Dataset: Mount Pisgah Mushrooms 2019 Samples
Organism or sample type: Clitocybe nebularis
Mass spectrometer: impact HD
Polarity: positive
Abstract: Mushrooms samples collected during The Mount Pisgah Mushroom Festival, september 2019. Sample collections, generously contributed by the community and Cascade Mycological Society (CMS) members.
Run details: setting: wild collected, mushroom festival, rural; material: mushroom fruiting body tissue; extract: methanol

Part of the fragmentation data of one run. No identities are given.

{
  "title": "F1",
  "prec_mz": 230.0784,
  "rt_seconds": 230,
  "mz": [68.016, 91.023, 99.992, 103.025, 105.041, 107.059, 119.057, 125.998, 127.006, 128.009, 128.036, 131.060, 133.076, 143.004, 144.041, 159.093, 186.085, 214.090],
  "intensity": [4, 4, 12, 3, 15, 3, 3, 4, 100, 4, 4, 5, 3, 6, 14, 4, 7, 4]
}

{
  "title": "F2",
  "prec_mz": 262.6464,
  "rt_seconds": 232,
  "mz": [81.038, 93.039, 95.055, 105.041, 119.058, 123.090, 127.006, 128.008, 133.075, 143.002, 147.092, 152.989, 161.110, 171.000, 185.078, 186.085, 209.093, 230.078],
  "intensity": [7, 4, 6, 8, 7, 5, 100, 6, 5, 7, 5, 5, 4, 13, 11, 48, 13, 23]
}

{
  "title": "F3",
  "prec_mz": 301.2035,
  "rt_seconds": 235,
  "mz": [105.041, 109.073, 119.058, 121.074, 131.059, 133.075, 143.061, 145.077, 147.092, 157.077, 159.094, 171.095, 173.111, 185.111, 197.111, 199.128, 255.195, 301.204],
  "intensity": [42, 22, 21, 27, 62, 81, 46, 58, 48, 31, 31, 27, 43, 25, 22, 53, 100, 42]
}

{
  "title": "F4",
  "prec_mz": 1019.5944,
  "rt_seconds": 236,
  "mz": [337.168, 353.221, 355.179, 356.182, 357.190, 687.388, 688.392],
  "intensity": [8, 4, 100, 21, 5, 12, 5]
}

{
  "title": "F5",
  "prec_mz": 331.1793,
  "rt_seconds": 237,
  "mz": [145.040, 157.041, 157.077, 159.057, 161.073, 171.059, 188.063, 189.070, 203.088, 204.091, 209.114, 215.089, 227.126, 229.105, 267.160, 285.172, 313.168, 331.179],
  "intensity": [10, 6, 5, 5, 6, 16, 6, 4, 100, 12, 4, 14, 8, 8, 6, 5, 5, 29]
}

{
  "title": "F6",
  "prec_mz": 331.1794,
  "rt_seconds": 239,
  "mz": [109.073, 145.040, 161.073, 171.059, 187.092, 189.107, 203.088, 204.091, 205.103, 209.113, 215.088, 227.126, 251.164, 269.176, 287.187, 297.172, 315.185, 331.180],
  "intensity": [44, 10, 20, 22, 9, 10, 100, 11, 10, 10, 14, 11, 23, 31, 55, 10, 37, 23]
}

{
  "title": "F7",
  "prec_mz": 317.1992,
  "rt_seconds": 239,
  "mz": [131.059, 143.060, 157.041, 157.078, 159.058, 160.065, 161.073, 171.058, 185.076, 188.063, 189.069, 203.087, 204.091, 215.088, 229.105, 253.180, 299.188, 317.199],
  "intensity": [6, 7, 6, 12, 5, 6, 13, 9, 5, 17, 6, 100, 11, 11, 8, 6, 4, 15]
}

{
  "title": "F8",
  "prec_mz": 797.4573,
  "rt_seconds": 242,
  "mz": [127.006, 184.069, 186.085, 187.088, 188.082, 230.079, 231.082, 353.221, 467.238, 606.409, 750.466, 751.469, 753.465, 794.455, 795.461, 797.456],
  "intensity": [5, 9, 100, 11, 5, 40, 5, 7, 2, 2, 4, 3, 2, 7, 5, 4]
}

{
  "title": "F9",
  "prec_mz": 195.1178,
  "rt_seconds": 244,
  "mz": [77.005, 79.022, 91.022, 93.041, 95.019, 95.057, 103.024, 104.028, 105.017, 105.041, 106.044, 107.019, 107.057, 133.076, 135.021, 135.053, 165.047, 167.065],
  "intensity": [9, 13, 8, 6, 5, 4, 16, 4, 9, 100, 15, 6, 5, 5, 4, 5, 4, 8]
}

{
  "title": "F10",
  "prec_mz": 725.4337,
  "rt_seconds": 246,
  "mz": [127.006, 184.069, 185.073, 186.085, 187.088, 188.081, 228.063, 230.079, 231.081, 353.220, 637.452, 681.441, 682.445, 683.448, 723.413, 725.432],
  "intensity": [5, 25, 4, 100, 10, 4, 3, 32, 4, 5, 3, 12, 7, 2, 2, 12]
}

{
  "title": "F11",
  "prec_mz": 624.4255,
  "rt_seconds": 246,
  "mz": [192.081, 193.086, 353.220, 393.964, 475.987, 477.983, 540.003, 558.014, 622.029, 622.404, 624.424],
  "intensity": [15, 2, 2, 2, 2, 4, 11, 4, 100, 2, 3]
}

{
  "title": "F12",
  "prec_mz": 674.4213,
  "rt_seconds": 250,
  "mz": [185.077, 186.083, 229.070, 230.078, 317.200, 333.193, 335.209, 351.204, 353.220, 359.210, 361.225, 363.207, 363.240, 367.237, 612.419, 630.431, 631.432, 674.423],
  "intensity": [100, 24, 11, 29, 7, 5, 16, 7, 9, 6, 7, 11, 14, 27, 5, 26, 12, 20]
}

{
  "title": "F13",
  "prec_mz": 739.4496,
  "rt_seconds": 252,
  "mz": [127.006, 184.069, 185.076, 186.086, 187.088, 188.081, 230.079, 231.082, 351.205, 353.221, 361.225, 377.221, 599.503, 695.458, 696.456, 697.468, 737.259, 739.448],
  "intensity": [5, 21, 4, 100, 10, 5, 25, 4, 4, 5, 5, 4, 6, 13, 6, 4, 9, 12]
}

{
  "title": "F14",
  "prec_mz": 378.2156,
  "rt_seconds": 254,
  "mz": [105.041, 109.073, 127.006, 133.075, 159.094, 184.069, 185.077, 186.085, 187.089, 187.127, 200.051, 228.062, 229.070, 230.079, 293.199, 362.258, 376.206, 376.274],
  "intensity": [8, 6, 19, 8, 6, 13, 11, 100, 10, 6, 5, 4, 6, 21, 6, 4, 7, 14]
}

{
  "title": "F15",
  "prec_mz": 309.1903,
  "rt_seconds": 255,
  "mz": [81.038, 93.039, 95.055, 105.041, 106.044, 107.056, 109.074, 119.058, 121.073, 131.059, 133.076, 145.075, 147.094, 148.088, 149.091, 151.089, 175.090, 245.175],
  "intensity": [5, 6, 5, 88, 8, 8, 5, 7, 5, 6, 9, 5, 6, 100, 8, 6, 6, 15]
}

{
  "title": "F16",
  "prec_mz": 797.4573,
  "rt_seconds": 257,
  "mz": [127.006, 184.069, 186.086, 187.088, 188.082, 230.079, 231.082, 232.077, 317.200, 349.190, 383.232, 461.281, 709.473, 753.466, 754.467, 795.475, 797.456],
  "intensity": [5, 10, 100, 9, 4, 43, 5, 3, 5, 3, 2, 2, 3, 7, 3, 2, 20]
}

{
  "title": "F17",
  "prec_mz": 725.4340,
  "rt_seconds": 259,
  "mz": [127.006, 184.070, 185.074, 186.086, 187.088, 188.082, 230.079, 231.082, 637.452, 681.443, 682.447, 725.434],
  "intensity": [4, 20, 2, 100, 10, 4, 31, 4, 3, 14, 7, 19]
}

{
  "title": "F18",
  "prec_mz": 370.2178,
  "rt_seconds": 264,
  "mz": [109.073, 121.074, 123.090, 127.006, 133.075, 145.077, 156.042, 159.094, 184.069, 185.076, 185.111, 186.085, 187.087, 187.128, 192.053, 228.062, 229.069, 230.079],
  "intensity": [6, 5, 7, 15, 5, 4, 8, 5, 22, 12, 4, 100, 9, 5, 9, 5, 4, 17]
}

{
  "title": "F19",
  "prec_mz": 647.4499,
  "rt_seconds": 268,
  "mz": [335.209, 336.212, 337.224, 338.228],
  "intensity": [100, 19, 20, 3]
}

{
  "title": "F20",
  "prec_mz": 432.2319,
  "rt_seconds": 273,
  "mz": [91.024, 105.041, 107.057, 108.060, 111.016, 119.058, 120.062, 129.028, 133.039, 135.055, 136.058, 147.041, 279.217, 281.125],
  "intensity": [5, 4, 27, 3, 4, 100, 10, 5, 3, 71, 8, 3, 2, 3]
}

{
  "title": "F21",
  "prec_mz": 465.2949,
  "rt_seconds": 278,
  "mz": [121.074, 133.075, 147.093, 157.078, 159.094, 161.110, 171.095, 183.095, 185.112, 187.127, 211.130, 223.130, 251.164, 337.241, 339.257, 363.221, 447.284, 465.296],
  "intensity": [30, 30, 29, 26, 32, 24, 29, 31, 33, 23, 25, 25, 26, 23, 28, 30, 28, 100]
}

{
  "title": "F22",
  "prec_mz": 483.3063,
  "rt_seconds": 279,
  "mz": [112.995, 121.074, 133.076, 137.034, 145.076, 147.093, 157.078, 159.094, 161.110, 171.095, 173.111, 183.095, 185.112, 213.145, 285.172, 355.253, 465.295, 483.303],
  "intensity": [72, 81, 74, 62, 67, 74, 68, 96, 73, 75, 67, 77, 89, 61, 100, 61, 94, 67]
}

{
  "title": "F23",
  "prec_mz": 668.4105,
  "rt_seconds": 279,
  "mz": [184.069, 185.076, 335.209, 336.212, 337.224, 351.177, 353.191, 355.180, 357.193, 358.197, 359.209, 369.186, 371.201, 624.420, 625.423, 626.424, 627.423, 668.411],
  "intensity": [5, 3, 33, 5, 6, 3, 4, 2, 14, 3, 5, 5, 5, 100, 46, 14, 3, 46]
}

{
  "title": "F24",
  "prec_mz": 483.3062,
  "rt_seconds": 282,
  "mz": [112.995, 121.074, 133.076, 135.091, 137.034, 145.076, 147.093, 157.077, 159.094, 171.095, 173.111, 183.094, 185.112, 187.128, 201.108, 285.171, 465.295, 483.304],
  "intensity": [87, 55, 57, 48, 62, 48, 46, 48, 53, 53, 50, 47, 65, 48, 42, 100, 42, 57]
}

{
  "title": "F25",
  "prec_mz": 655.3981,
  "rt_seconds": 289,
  "mz": [299.187, 301.203, 321.171, 322.174, 331.179, 333.193, 335.208, 337.226, 339.182, 339.239, 340.188, 341.199, 342.203, 343.212, 344.218, 345.229, 349.223, 608.409],
  "intensity": [20, 24, 87, 22, 27, 16, 34, 24, 80, 27, 17, 100, 19, 24, 16, 57, 13, 14]
}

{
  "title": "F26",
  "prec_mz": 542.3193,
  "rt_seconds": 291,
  "mz": [86.065, 104.078, 146.958, 184.053, 337.263, 338.267, 439.218, 483.244, 484.247, 485.250, 539.383, 540.387, 542.319],
  "intensity": [4, 35, 20, 10, 12, 3, 3, 100, 27, 4, 16, 8, 15]
}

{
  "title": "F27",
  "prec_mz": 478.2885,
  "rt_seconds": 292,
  "mz": [109.073, 121.074, 135.091, 147.092, 159.094, 171.095, 173.074, 173.111, 183.098, 185.112, 193.066, 201.109, 285.171, 308.282, 337.264, 338.269, 475.278, 476.280],
  "intensity": [17, 18, 20, 20, 18, 24, 18, 17, 20, 18, 56, 18, 50, 69, 78, 18, 100, 51]
}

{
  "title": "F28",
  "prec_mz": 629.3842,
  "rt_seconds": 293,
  "mz": [187.091, 188.095, 269.176, 315.184, 316.187, 317.198, 325.203, 326.206],
  "intensity": [25, 3, 4, 100, 22, 10, 38, 8]
}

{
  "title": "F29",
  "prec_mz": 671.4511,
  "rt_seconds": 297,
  "mz": [299.187, 317.197, 333.193, 339.184, 343.213, 345.230, 347.210, 347.242, 348.213, 349.226, 350.228, 357.195, 359.209, 373.193, 624.419, 625.422, 668.413, 669.417],
  "intensity": [30, 38, 27, 50, 26, 33, 99, 29, 26, 100, 33, 27, 29, 29, 77, 38, 45, 42]
}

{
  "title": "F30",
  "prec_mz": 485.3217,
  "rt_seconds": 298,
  "mz": [109.036, 133.075, 137.034, 137.071, 155.047, 177.106, 189.107, 201.108, 203.124, 311.226, 312.229, 328.229, 329.237, 330.240, 355.254, 467.311, 483.306, 485.319],
  "intensity": [18, 6, 29, 6, 44, 4, 4, 4, 9, 17, 4, 20, 100, 23, 6, 5, 17, 4]
}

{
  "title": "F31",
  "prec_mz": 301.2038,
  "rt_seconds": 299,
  "mz": [117.042, 129.044, 143.061, 145.040, 145.077, 149.072, 157.041, 159.057, 159.094, 171.059, 172.066, 173.074, 175.090, 187.091, 188.095, 199.092, 213.109, 301.204],
  "intensity": [7, 5, 5, 6, 4, 4, 8, 6, 6, 10, 4, 7, 7, 100, 11, 11, 10, 5]
}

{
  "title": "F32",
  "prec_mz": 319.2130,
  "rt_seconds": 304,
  "mz": [95.055, 105.041, 109.036, 109.072, 119.058, 121.074, 123.053, 133.075, 135.055, 137.071, 147.093, 149.072, 159.093, 179.122, 180.126, 265.165, 301.203, 303.219],
  "intensity": [6, 4, 9, 4, 5, 6, 55, 6, 10, 5, 5, 14, 5, 100, 6, 42, 8, 7]
}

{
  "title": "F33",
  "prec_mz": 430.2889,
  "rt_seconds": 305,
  "mz": [105.041, 256.191, 258.171, 274.202, 394.266, 412.278, 413.281, 414.284, 430.289],
  "intensity": [12, 5, 5, 5, 2, 100, 30, 4, 40]
}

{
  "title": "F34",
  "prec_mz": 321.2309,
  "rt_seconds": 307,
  "mz": [93.039, 95.055, 107.057, 109.036, 119.058, 121.074, 123.054, 124.057, 135.055, 137.070, 149.072, 179.122, 180.125, 193.139, 265.165, 266.169, 303.218, 321.231],
  "intensity": [3, 4, 3, 11, 3, 3, 45, 4, 8, 3, 3, 100, 11, 3, 23, 3, 3, 24]
}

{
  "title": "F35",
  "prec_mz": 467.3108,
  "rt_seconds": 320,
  "mz": [112.995, 121.074, 133.075, 145.077, 147.093, 157.077, 159.094, 173.111, 183.096, 185.112, 187.128, 199.129, 253.179, 321.246, 339.257, 449.299, 451.316, 467.309],
  "intensity": [51, 63, 62, 65, 66, 55, 68, 100, 67, 99, 85, 51, 91, 60, 61, 82, 50, 87]
}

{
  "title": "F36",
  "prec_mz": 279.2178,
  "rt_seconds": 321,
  "mz": [67.020, 79.022, 81.037, 91.023, 93.039, 95.055, 105.040, 107.057, 109.073, 119.058, 121.074, 131.059, 135.091, 145.077, 147.093, 149.109, 159.094, 279.217],
  "intensity": [24, 23, 70, 17, 38, 100, 15, 34, 40, 15, 31, 19, 39, 18, 15, 29, 16, 16]
}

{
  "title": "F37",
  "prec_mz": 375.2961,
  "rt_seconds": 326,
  "mz": [157.078, 183.096, 195.097, 197.113, 207.098, 208.105, 209.113, 211.130, 221.115, 222.122, 223.131, 234.124, 235.131, 236.136, 249.148, 250.156, 251.163, 375.295],
  "intensity": [41, 11, 32, 13, 11, 15, 35, 17, 15, 12, 28, 13, 52, 17, 71, 68, 45, 100]
}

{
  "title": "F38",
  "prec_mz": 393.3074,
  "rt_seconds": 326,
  "mz": [157.078, 183.096, 195.097, 197.113, 207.098, 208.105, 209.113, 211.130, 221.115, 223.131, 234.123, 235.131, 236.136, 249.148, 250.155, 251.162, 375.296, 376.300],
  "intensity": [48, 15, 39, 15, 17, 16, 40, 18, 18, 34, 22, 62, 18, 100, 79, 55, 85, 21]
}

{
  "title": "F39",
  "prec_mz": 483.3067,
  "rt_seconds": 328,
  "mz": [112.995, 119.058, 121.074, 133.075, 137.034, 147.093, 155.046, 159.094, 171.095, 173.110, 185.111, 187.128, 213.146, 337.244, 395.287, 465.298, 481.293, 483.305],
  "intensity": [87, 58, 62, 61, 79, 55, 56, 99, 73, 100, 79, 62, 61, 57, 69, 76, 89, 67]
}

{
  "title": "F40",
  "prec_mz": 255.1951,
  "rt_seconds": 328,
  "mz": [91.024, 117.042, 128.036, 129.044, 131.059, 132.063, 143.061, 144.066, 155.061, 157.078, 159.093, 169.079, 171.094, 173.111, 174.114, 185.111, 186.116, 197.114],
  "intensity": [7, 6, 12, 10, 97, 9, 39, 5, 9, 6, 10, 5, 5, 100, 10, 53, 5, 5]
}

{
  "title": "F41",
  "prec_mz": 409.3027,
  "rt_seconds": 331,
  "mz": [105.042, 107.057, 133.076, 143.060, 145.076, 147.093, 157.078, 159.094, 161.109, 169.078, 171.095, 173.110, 183.095, 185.111, 197.113, 223.130, 267.160, 391.293],
  "intensity": [73, 70, 57, 52, 70, 74, 96, 53, 64, 55, 63, 65, 63, 72, 91, 66, 61, 100]
}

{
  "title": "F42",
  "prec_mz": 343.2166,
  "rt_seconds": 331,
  "mz": [95.055, 117.043, 145.039, 159.057, 159.095, 171.060, 171.095, 173.074, 173.111, 185.109, 187.091, 188.095, 199.091, 201.107, 213.111, 283.251, 341.201, 343.216],
  "intensity": [7, 4, 5, 8, 9, 3, 5, 4, 4, 4, 100, 13, 5, 4, 4, 5, 6, 7]
}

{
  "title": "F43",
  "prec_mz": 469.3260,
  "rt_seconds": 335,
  "mz": [109.072, 121.074, 133.075, 147.093, 159.093, 161.111, 171.095, 173.111, 185.111, 187.091, 187.127, 199.128, 211.129, 225.148, 253.180, 307.215, 449.301, 467.309],
  "intensity": [59, 68, 82, 75, 64, 69, 60, 60, 78, 63, 97, 62, 64, 61, 66, 73, 100, 82]
}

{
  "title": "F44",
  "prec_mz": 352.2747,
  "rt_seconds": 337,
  "mz": [67.020, 81.038, 90.024, 91.025, 93.039, 95.055, 105.040, 107.057, 109.072, 119.057, 121.074, 123.088, 133.075, 137.106, 147.093, 149.110, 161.109, 263.222],
  "intensity": [21, 54, 100, 22, 33, 79, 14, 16, 46, 17, 16, 12, 27, 13, 16, 16, 16, 15]
}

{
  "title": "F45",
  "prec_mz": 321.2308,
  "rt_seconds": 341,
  "mz": [95.055, 107.057, 109.036, 109.072, 121.074, 123.053, 124.057, 135.054, 137.070, 149.071, 179.122, 180.125, 193.138, 265.165, 266.168, 279.181, 303.219, 321.231],
  "intensity": [5, 4, 11, 3, 4, 63, 6, 10, 6, 3, 100, 11, 3, 54, 7, 3, 9, 50]
}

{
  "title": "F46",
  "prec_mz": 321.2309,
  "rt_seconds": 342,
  "mz": [93.039, 95.055, 107.057, 109.036, 109.072, 119.059, 121.073, 123.053, 124.056, 135.054, 137.070, 147.092, 149.072, 179.121, 180.125, 265.165, 266.168, 321.230],
  "intensity": [6, 6, 7, 14, 6, 4, 7, 100, 9, 13, 7, 5, 4, 94, 11, 54, 6, 40]
}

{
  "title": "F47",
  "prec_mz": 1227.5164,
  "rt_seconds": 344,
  "mz": [155.047, 156.051, 184.052, 241.092, 242.093, 327.132, 328.138, 413.173, 539.206, 575.500, 599.502, 711.296, 755.548, 759.487, 761.497, 762.505, 797.329, 1227.515],
  "intensity": [14, 3, 3, 5, 2, 4, 2, 2, 2, 2, 3, 2, 2, 2, 2, 2, 2, 100]
}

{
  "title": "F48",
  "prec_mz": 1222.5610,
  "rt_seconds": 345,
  "mz": [155.047, 156.050, 184.053, 201.146, 241.091, 259.103, 327.132, 345.145, 413.172, 431.187, 451.318, 491.369, 517.227, 599.504, 600.505, 754.538, 755.542, 756.547],
  "intensity": [100, 10, 56, 10, 43, 13, 27, 15, 16, 10, 11, 9, 9, 25, 11, 36, 16, 8]
}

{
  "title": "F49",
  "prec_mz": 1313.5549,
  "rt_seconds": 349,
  "mz": [155.047, 156.051, 241.090, 327.133, 328.135, 345.145, 413.172, 599.505, 600.508, 659.429, 661.448, 673.408, 675.420, 677.440, 841.527, 842.530, 843.539, 1313.554],
  "intensity": [22, 5, 13, 8, 4, 3, 3, 5, 3, 3, 5, 5, 6, 5, 6, 3, 4, 100]
}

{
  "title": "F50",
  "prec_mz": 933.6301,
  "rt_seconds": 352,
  "mz": [137.035, 155.046, 323.261, 339.258, 379.219, 431.289, 433.304, 434.307, 449.300, 450.304, 451.314, 452.318, 465.295, 466.296, 467.309, 468.313, 469.327, 491.310],
  "intensity": [23, 22, 16, 23, 22, 15, 70, 24, 57, 19, 100, 25, 37, 13, 74, 25, 53, 15]
}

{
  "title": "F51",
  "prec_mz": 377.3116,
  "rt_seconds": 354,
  "mz": [81.037, 107.056, 142.053, 149.108, 155.061, 157.078, 158.081, 159.094, 160.097, 171.094, 183.096, 197.112, 211.128, 237.146, 251.162, 252.170, 253.179, 377.311],
  "intensity": [8, 10, 8, 10, 7, 100, 16, 58, 7, 11, 13, 9, 8, 8, 14, 15, 10, 64]
}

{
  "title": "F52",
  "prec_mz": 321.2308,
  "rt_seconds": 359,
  "mz": [95.055, 107.056, 109.037, 109.073, 119.058, 123.053, 133.075, 135.055, 137.070, 145.077, 179.121, 180.125, 193.138, 205.139, 265.165, 266.167, 303.218, 321.230],
  "intensity": [5, 4, 7, 3, 3, 33, 2, 8, 2, 2, 100, 11, 4, 2, 18, 3, 3, 33]
}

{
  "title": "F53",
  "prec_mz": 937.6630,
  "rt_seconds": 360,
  "mz": [187.129, 193.101, 255.195, 323.263, 341.202, 341.274, 433.302, 434.309, 451.316, 452.317, 467.306, 469.326, 470.330, 479.346, 655.395, 657.409, 934.606, 935.603],
  "intensity": [6, 11, 7, 10, 7, 8, 26, 11, 100, 23, 9, 48, 14, 7, 7, 7, 6, 11]
}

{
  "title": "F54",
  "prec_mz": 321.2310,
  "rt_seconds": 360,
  "mz": [81.038, 95.056, 107.057, 109.036, 119.057, 121.074, 123.053, 123.089, 124.057, 133.075, 135.055, 137.070, 179.122, 180.125, 265.165, 266.168, 303.218, 321.232],
  "intensity": [4, 7, 5, 11, 5, 4, 47, 3, 4, 4, 9, 4, 100, 11, 29, 4, 4, 31]
}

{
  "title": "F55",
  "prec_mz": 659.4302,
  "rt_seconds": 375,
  "mz": [149.108, 173.110, 191.159, 339.182, 341.197, 343.216, 345.230, 357.194, 359.211, 361.223, 491.308, 507.302, 561.486, 641.413, 656.406, 656.483, 657.414, 659.429],
  "intensity": [4, 4, 6, 7, 9, 8, 7, 11, 6, 4, 5, 5, 9, 5, 6, 4, 54, 100]
}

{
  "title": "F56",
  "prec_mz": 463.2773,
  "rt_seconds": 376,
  "mz": [109.071, 131.019, 133.074, 147.094, 187.129, 191.158, 355.215, 356.219, 357.219, 373.225, 461.297, 463.277],
  "intensity": [1, 1, 1, 1, 1, 1, 33, 8, 1, 1, 1, 100]
}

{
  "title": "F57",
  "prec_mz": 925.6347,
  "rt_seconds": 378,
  "mz": [184.054, 208.018, 247.151, 249.084, 263.222, 268.043, 327.120, 328.123, 337.263, 575.504, 599.503, 600.506, 601.506, 866.557, 867.564, 922.577, 923.578, 925.633],
  "intensity": [5, 39, 5, 5, 5, 42, 100, 12, 9, 5, 85, 35, 6, 6, 5, 4, 5, 80]
}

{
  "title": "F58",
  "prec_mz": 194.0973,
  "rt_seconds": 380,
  "mz": [77.004, 78.008, 79.021, 95.021, 102.023, 103.024, 105.016, 105.041, 106.045, 134.072, 135.018],
  "intensity": [4, 2, 11, 2, 2, 13, 2, 100, 7, 4, 3]
}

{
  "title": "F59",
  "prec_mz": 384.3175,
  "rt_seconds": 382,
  "mz": [79.020, 83.052, 92.027, 103.025, 105.040, 106.044, 109.071, 121.078, 122.071, 123.091, 131.059, 133.075, 149.105, 190.104, 204.119, 218.135, 235.151, 384.315],
  "intensity": [6, 5, 7, 7, 100, 24, 6, 9, 21, 5, 6, 5, 7, 5, 6, 6, 5, 17]
}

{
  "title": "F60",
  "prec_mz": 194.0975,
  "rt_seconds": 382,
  "mz": [79.023, 95.019, 103.025, 105.016, 105.041, 106.045, 107.020],
  "intensity": [10, 4, 20, 7, 100, 9, 4]
}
